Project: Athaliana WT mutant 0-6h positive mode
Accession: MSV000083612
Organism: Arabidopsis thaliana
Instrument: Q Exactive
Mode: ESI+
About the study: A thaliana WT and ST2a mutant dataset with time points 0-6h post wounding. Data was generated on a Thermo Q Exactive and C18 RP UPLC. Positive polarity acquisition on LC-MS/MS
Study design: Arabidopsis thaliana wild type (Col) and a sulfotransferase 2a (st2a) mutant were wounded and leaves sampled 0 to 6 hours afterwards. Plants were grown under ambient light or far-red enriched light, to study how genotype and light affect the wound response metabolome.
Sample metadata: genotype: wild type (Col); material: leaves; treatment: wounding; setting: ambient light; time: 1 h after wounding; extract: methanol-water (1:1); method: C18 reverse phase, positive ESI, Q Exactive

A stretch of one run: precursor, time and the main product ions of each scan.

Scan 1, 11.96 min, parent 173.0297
strong (>30%): 99.0036 122.0193 150.0141
medium (5-30%): 60.9871 78.9975 80.9931 97.0079 132.0035 145.0351 173.0299
weak (<5%): 90.9036 104.0089 120.0237

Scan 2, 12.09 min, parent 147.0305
strong (>30%): 64.9279 124.0150
medium (5-30%): 60.9871 78.9975 97.0080 123.9645 142.0253 147.0308
weak (<5%): 55.0549 56.0582 99.0035 105.9540 120.0237 122.0194

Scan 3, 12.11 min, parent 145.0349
strong (>30%): 62.9297 97.0079 121.9663 122.0193
medium (5-30%): 60.9871 78.9975 103.9559 145.0350
weak (<5%): 93.0370 99.0036 104.0090 120.0237 140.0297

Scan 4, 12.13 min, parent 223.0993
strong (>30%): 149.0233 176.9804
medium (5-30%): 65.0391 121.0284 158.9697 174.9846 177.0544 194.9909 199.9963
weak (<5%): 93.0339 111.0442 121.0398 181.9855

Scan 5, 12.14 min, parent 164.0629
strong (>30%): 100.0247 118.0350
medium (5-30%): 82.0142 123.0404 141.0507
weak (<5%): 136.0455

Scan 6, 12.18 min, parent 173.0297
strong (>30%): 99.0036 122.0193 150.0141
medium (5-30%): 60.9870 78.9975 80.9931 97.0079 132.0035 145.0350 173.0299
weak (<5%): 90.9036 104.0089

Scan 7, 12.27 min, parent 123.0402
strong (>30%): 56.9654 79.0184
medium (5-30%): 70.0131 82.0228 88.0236 91.0279 100.0246 118.0351
weak (<5%): 59.0069 61.0080 67.0549 80.0500 81.0705 82.0144

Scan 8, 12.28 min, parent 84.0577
strong (>30%): 56.0501 84.0561
weak (<5%): 50.9429 67.0296 75.9600 76.9034

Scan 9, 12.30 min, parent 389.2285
strong (>30%): 389.2291
medium (5-30%): 67.0547 69.0704 81.0704 136.9308 154.9414 156.9746 172.9521
weak (<5%): 94.9067 95.0860 134.9007 182.0063 340.2033 356.8768

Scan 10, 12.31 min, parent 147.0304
strong (>30%): 64.9278 123.9644 124.0150
medium (5-30%): 60.9870 78.9975 97.0079 142.0253 147.0307
weak (<5%): 56.0582 99.0036 105.9541 120.0237 122.0193

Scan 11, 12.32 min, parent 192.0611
strong (>30%): 100.0247 105.0035 128.0193
medium (5-30%): 68.9432 68.9827 82.0143 86.9931 110.0088 118.0351 123.0404 146.0296 151.0351
weak (<5%): 68.9526 123.0138

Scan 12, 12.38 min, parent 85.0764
strong (>30%): 85.0765
medium (5-30%): 57.0535 58.0658 68.0501
weak (<5%): 50.9016

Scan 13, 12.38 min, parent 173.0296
strong (>30%): 99.0036 122.0193 150.0140
medium (5-30%): 60.9871 78.9975 80.9931 97.0079 132.0035 145.0350 173.0299
weak (<5%): 90.9036 104.0089 120.0236

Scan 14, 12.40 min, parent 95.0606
strong (>30%): 72.0284
medium (5-30%): 63.0232
weak (<5%): 81.0337 84.0118

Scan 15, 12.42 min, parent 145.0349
strong (>30%): 62.9297 121.9662 122.0193
medium (5-30%): 60.9871 75.0266 78.9975 93.0370 97.0079 103.9558 145.0351
weak (<5%): 80.9930 99.0036 120.0237 140.0298

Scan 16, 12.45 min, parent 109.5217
strong (>30%): 77.9993 87.0045
medium (5-30%): 72.9376 74.9982 89.0087 90.9481
weak (<5%): 65.9929 71.9407 96.0098 98.0139

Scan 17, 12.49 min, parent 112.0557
strong (>30%): 89.0024
medium (5-30%): 59.9309 70.0657 79.9972 80.0349 89.0400 98.0076 100.0247
weak (<5%): 63.9969 74.9196 105.9493

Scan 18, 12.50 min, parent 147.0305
strong (>30%): 64.9278 123.9644 124.0149
medium (5-30%): 56.0582 60.9871 78.9975 97.0079 105.9538 142.0252 147.0307
weak (<5%): 55.0549 99.0036 120.0237 122.0193

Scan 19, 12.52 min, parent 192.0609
strong (>30%): 86.9931 100.0246 105.0035 128.0193
medium (5-30%): 68.9526 68.9827 82.0142 110.0088 118.0350 123.0403 146.0297 151.0350
weak (<5%): 68.9433 123.0138

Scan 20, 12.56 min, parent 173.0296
strong (>30%): 99.0036 122.0193 150.0141
medium (5-30%): 60.9870 78.9975 80.9931 97.0079 104.0088 132.0035 145.0351 173.0299
weak (<5%): 90.9035 149.9403

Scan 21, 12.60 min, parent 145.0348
strong (>30%): 62.9296 121.9662 122.0193
medium (5-30%): 60.9870 78.9975 93.0370 97.0079 103.9557 145.0350
weak (<5%): 75.0266 86.0604 99.0036 120.0235 140.0296

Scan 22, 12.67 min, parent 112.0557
strong (>30%): 89.0024
medium (5-30%): 70.0657 79.9971 80.0348 89.0402 98.0076 100.0247
weak (<5%): 59.9309 73.9023 74.0345 74.0634

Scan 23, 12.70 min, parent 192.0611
strong (>30%): 86.9931 100.0247 105.0035 128.0193
medium (5-30%): 68.9433 68.9827 82.0143 110.0088 118.0350 123.0403 146.0296 151.0350
weak (<5%): 68.9527 123.0139

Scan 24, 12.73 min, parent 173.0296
strong (>30%): 99.0036 122.0193 150.0140
medium (5-30%): 60.9871 78.9975 80.9931 97.0079 132.0035 145.0350 173.0299
weak (<5%): 90.9036 104.0089 149.9404

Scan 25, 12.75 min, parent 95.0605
strong (>30%): 72.0284
medium (5-30%): 63.0231
weak (<5%): 81.0335 84.0118

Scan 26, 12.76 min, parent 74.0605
strong (>30%): 74.0606
medium (5-30%): 56.0501
weak (<5%): 57.0341 57.0704 70.5761

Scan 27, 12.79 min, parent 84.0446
strong (>30%): 84.0448
medium (5-30%): 56.0501
weak (<5%): 67.0296 70.0429

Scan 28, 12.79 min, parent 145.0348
strong (>30%): 62.9296 121.9662 122.0192
medium (5-30%): 60.9870 78.9974 97.0079 103.9557 145.0348
weak (<5%): 75.0266 93.0370 120.0237 140.0295

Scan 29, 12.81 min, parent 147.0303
strong (>30%): 64.9278 123.9644 124.0150
medium (5-30%): 56.0582 60.9871 78.9975 97.0079 105.9540 122.0192 142.0254 147.0307
weak (<5%): 55.0548 61.0113 119.0857

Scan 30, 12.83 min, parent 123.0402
strong (>30%): 56.9654 79.0184
medium (5-30%): 70.0132 88.0235 91.0279 100.0246 118.0352 123.0403
weak (<5%): 68.0122 80.0164 80.0499 81.0703 82.0143 82.0227

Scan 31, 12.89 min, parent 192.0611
strong (>30%): 86.9931 100.0247 128.0193
medium (5-30%): 68.9827 82.0142 105.0035 110.0088 118.0350 123.0405 146.0297 151.0351
weak (<5%): 68.9432 68.9526 123.0138

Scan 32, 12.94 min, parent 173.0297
strong (>30%): 99.0036 122.0193 150.0140
medium (5-30%): 60.9871 78.9975 80.9931 90.9036 97.0079 132.0035 145.0350 173.0298
weak (<5%): 104.0090 149.9402

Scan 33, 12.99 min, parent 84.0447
strong (>30%): 84.0449
medium (5-30%): 56.0501
weak (<5%): 56.9340 57.0535 61.9538

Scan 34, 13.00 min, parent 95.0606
strong (>30%): 72.0284
medium (5-30%): 63.0232
weak (<5%): 81.0337 84.0118 95.0607

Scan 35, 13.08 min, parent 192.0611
strong (>30%): 86.9931 100.0246 128.0193
medium (5-30%): 68.9433 68.9827 82.0143 105.0035 110.0089 118.0350 123.0404 146.0297 151.0351
weak (<5%): 68.9527 123.0140

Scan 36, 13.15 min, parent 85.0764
strong (>30%): 85.0765
medium (5-30%): 57.0535 58.0293 58.0658 68.0501
weak (<5%): 57.0341 78.0982

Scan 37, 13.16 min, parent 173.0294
strong (>30%): 99.0035 122.0193 150.0140
medium (5-30%): 60.9870 78.9975 80.9931 90.9035 97.0079 132.0035 145.0350 173.0298
weak (<5%): 104.0088 131.0852 149.9402

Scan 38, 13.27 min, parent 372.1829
strong (>30%): 56.9654 331.1573 349.1679 372.1838
medium (5-30%): 98.9756 110.9755 128.9858 146.9962 171.0324 185.0483 199.0636 203.0587 217.0746
weak (<5%): 205.0743

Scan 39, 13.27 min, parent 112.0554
strong (>30%): 89.0024
medium (5-30%): 70.0656 79.9972 80.0348 89.0400 98.0075 100.0246
weak (<5%): 59.9309 71.0608 83.0859 85.0763 86.0701 100.9571 112.0562

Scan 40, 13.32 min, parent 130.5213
strong (>30%): 67.9354 85.0073 108.0230 126.9719
medium (5-30%): 68.9434 76.0020 77.9991 87.0045 87.0158 99.0099 99.0443 113.9638 125.9554 128.9513

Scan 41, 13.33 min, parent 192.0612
strong (>30%): 86.9931 100.0247 128.0193
medium (5-30%): 68.9432 68.9827 82.0143 105.0035 110.0088 118.0350 123.0403 146.0297 151.0350
weak (<5%): 123.0138 141.0509

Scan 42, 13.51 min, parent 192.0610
strong (>30%): 86.9931 100.0246 105.0034 128.0192 151.0350
medium (5-30%): 56.9654 68.9432 68.9826 82.0142 105.0337 110.0088 118.0350 123.0403 146.0296

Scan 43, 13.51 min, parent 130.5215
strong (>30%): 67.9354 85.0073 126.9720
medium (5-30%): 76.0021 77.9992 87.0044 103.1434 108.0229 113.9638
weak (<5%): 65.9522 108.0206 113.9790

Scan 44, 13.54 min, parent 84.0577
strong (>30%): 56.0501 84.0561
medium (5-30%): 57.0535
weak (<5%): 63.8862 81.9325

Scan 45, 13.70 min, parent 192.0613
strong (>30%): 86.9931 100.0246 105.0035 128.0193
medium (5-30%): 68.9432 68.9827 82.0142 110.0088 118.0350 146.0295 151.0350
weak (<5%): 123.0139 123.0403 169.0344

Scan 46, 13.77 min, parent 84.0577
strong (>30%): 56.0500 84.0561
medium (5-30%): 57.0535
weak (<5%): 54.9661

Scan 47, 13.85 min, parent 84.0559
strong (>30%): 56.0501 84.0561
medium (5-30%): 57.0534
weak (<5%): 66.9258 67.9979

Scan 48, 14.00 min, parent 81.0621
strong (>30%): 56.0501
medium (5-30%): 50.4109 55.0549 55.4882 64.1951 70.7405

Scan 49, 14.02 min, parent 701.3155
strong (>30%): 225.1383 237.1382 253.1330 268.1565 269.1643 297.1591 669.2908
medium (5-30%): 195.0915 196.0992 210.1149 211.1227 223.1226 239.1174 254.1408

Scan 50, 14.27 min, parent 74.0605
strong (>30%): 74.0606
medium (5-30%): 56.0501
weak (<5%): 57.0341

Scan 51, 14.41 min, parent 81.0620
strong (>30%): 56.0501
medium (5-30%): 55.0549
weak (<5%): 50.8841 55.2025 60.4648 65.3306 66.0522 67.3824 70.5915 71.3418 76.8358

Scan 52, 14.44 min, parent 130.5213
strong (>30%): 67.9354 85.0072 126.9719
medium (5-30%): 76.0019 77.9991 82.0530 87.0044 92.8954 93.0369 108.0230 110.0201 113.9637 117.8515 128.9638

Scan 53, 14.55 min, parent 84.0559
strong (>30%): 56.0501 57.0534 84.0561
weak (<5%): 63.0085

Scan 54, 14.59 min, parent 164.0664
strong (>30%): 100.0247 118.0350
medium (5-30%): 82.0142 123.0404 141.0507
weak (<5%): 72.9376 91.0546 100.0761 109.0762 113.9640 123.0663 131.9742 136.0453 164.0662

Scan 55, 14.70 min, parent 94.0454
strong (>30%): 62.0244 71.0296
medium (5-30%): 82.0142
weak (<5%): 80.0349

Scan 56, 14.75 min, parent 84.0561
strong (>30%): 56.0501 57.0534 84.0560
weak (<5%): 75.0514

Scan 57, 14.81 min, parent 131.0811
strong (>30%): 88.0047 115.9642
medium (5-30%): 78.9994 97.0098 111.0204 116.9720
weak (<5%): 56.9654 57.9354 79.0184

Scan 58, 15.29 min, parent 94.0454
strong (>30%): 71.0296
medium (5-30%): 62.0244 80.0348 94.0453
weak (<5%): 82.0142

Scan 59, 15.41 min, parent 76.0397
strong (>30%): 59.0372 76.0398
medium (5-30%): 58.0294 58.0657

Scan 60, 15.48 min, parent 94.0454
strong (>30%): 71.0296
medium (5-30%): 62.0244 94.0453
weak (<5%): 53.0192 79.0137 80.0349 83.0393
